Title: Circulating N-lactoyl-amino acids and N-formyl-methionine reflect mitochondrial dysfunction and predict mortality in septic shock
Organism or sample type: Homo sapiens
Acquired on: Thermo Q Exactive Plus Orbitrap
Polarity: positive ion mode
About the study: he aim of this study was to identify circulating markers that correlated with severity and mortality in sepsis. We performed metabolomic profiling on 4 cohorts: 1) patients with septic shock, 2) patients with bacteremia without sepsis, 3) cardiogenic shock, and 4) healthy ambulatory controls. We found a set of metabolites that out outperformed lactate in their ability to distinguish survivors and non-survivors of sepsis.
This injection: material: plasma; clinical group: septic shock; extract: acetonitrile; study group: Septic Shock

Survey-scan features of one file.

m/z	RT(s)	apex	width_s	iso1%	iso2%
298.155	111	5.6e5	11	16	-
271.079	111	4.5e5	17	-	-
372.311	111	3.6e5	8	28	-
203.091	111	2.6e5	20	-	-
605.237	111	8.0e4	24	-	-
266.123	112	2.9e5	15	-	-
115.050	112	1.5e5	12	-	-
175.060	112	1.1e5	12	-	-
294.155	112	1.1e5	13	-	-
125.004	112	9.5e4	15	-	-
126.012	114	9.7e5	14	-	-
102.091	114	4.4e5	90	-	-
522.286	114	2.6e5	19	-	-
84.508	114	1.8e5	13	-	-
198.033	114	1.6e5	13	-	-
392.278	114	9.5e4	15	-	-
200.997	114	7.8e4	38	-	-
157.134	114	7.3e4	6	-	-
205.086	114	6.8e4	9	-	-
178.090	115	1.2e6	14	8	7
246.068	115	4.6e5	13	-	-
89.060	115	2.7e5	5	-	-
70.048	115	2.2e5	9	-	-
303.123	115	2.0e5	11	-	-
227.060	115	2.0e5	13	-	-
141.066	115	1.7e5	11	-	-
133.101	115	1.5e5	17	-	-
139.087	115	1.4e5	15	-	-
225.069	115	1.4e5	14	-	-
199.144	115	1.1e5	13	-	-
369.283	115	1.1e5	23	-	-
129.139	115	9.8e4	9	-	-
160.079	115	8.7e4	12	-	-
285.180	115	7.6e4	11	-	-
188.128	115	7.6e4	9	-	-
267.052	116	3.4e5	12	-	-
409.183	116	1.7e5	15	-	-
284.207	116	1.6e5	12	-	-
172.097	116	9.1e4	37	-	-
346.233	117	4.3e5	14	-	-
140.068	117	2.3e5	12	-	-
321.131	117	1.9e5	13	-	-
158.060	117	1.9e5	18	-	-
328.233	117	1.6e5	13	-	-
209.138	117	9.5e4	11	-	-
351.213	117	9.2e4	6	-	-
356.279	117	9.0e4	24	-	-
177.039	117	8.4e4	5	-	-
416.286	117	7.6e4	8	-	-
306.160	117	6.6e4	11	-	-
125.107	118	1.2e6	5	-	-
76.076	118	6.9e5	12	-	-
212.149	118	2.8e5	12	-	-
217.105	118	2.6e5	12	-	-
177.112	118	1.7e5	13	-	-
132.044	118	1.5e5	13	-	-
277.105	118	1.3e5	12	-	-
157.076	118	1.1e5	15	-	-
253.166	118	8.0e4	7	-	-
89.060	120	3.1e5	11	-	-
415.253	120	1.5e5	14	-	-
118.082	120	1.4e5	10	-	-
453.209	120	1.2e5	14	-	-
227.175	120	9.1e4	14	-	-
240.181	120	7.8e4	10	-	-
284.178	121	6.5e5	15	-	-
185.119	121	5.0e5	7	-	-
305.157	121	4.1e5	14	-	-
349.183	121	4.1e5	14	15	-
257.179	121	3.8e5	12	-	-
133.086	121	3.6e5	13	-	-
261.131	121	3.0e5	14	-	-
365.157	121	2.6e5	14	-	-
393.209	121	2.2e5	15	-	-
372.259	121	1.2e5	14	-	-
101.060	121	1.1e5	13	-	-
531.406	121	8.3e4	23	-	-
544.268	121	7.4e4	11	-	-
604.354	122	8.8e5	20	-	-
564.359	122	8.5e5	20	28	-
371.227	122	5.1e5	15	17	-
165.066	122	2.6e5	12	-	-
379.249	122	2.6e5	23	-	-
696.437	122	1.9e5	23	41	-
223.054	122	1.0e5	14	-	-
326.709	122	9.7e4	17	-	-
437.236	122	8.9e4	13	-	-
317.150	122	7.7e4	39	-	-
878.809	122	7.1e4	29	-	-
143.118	123	8.3e5	13	7	-
186.126	123	4.4e5	13	-	-
652.411	123	3.3e5	23	28	-
79.021	123	2.1e5	9	-	-
335.223	123	1.9e5	21	-	-
296.135	123	1.3e5	15	-	-
258.066	123	1.3e5	12	-	-
586.273	123	8.3e4	29	-	-
367.196	123	7.1e4	9	-	-
606.359	123	7.0e4	18	-	-
520.334	124	1.4e6	25	27	-
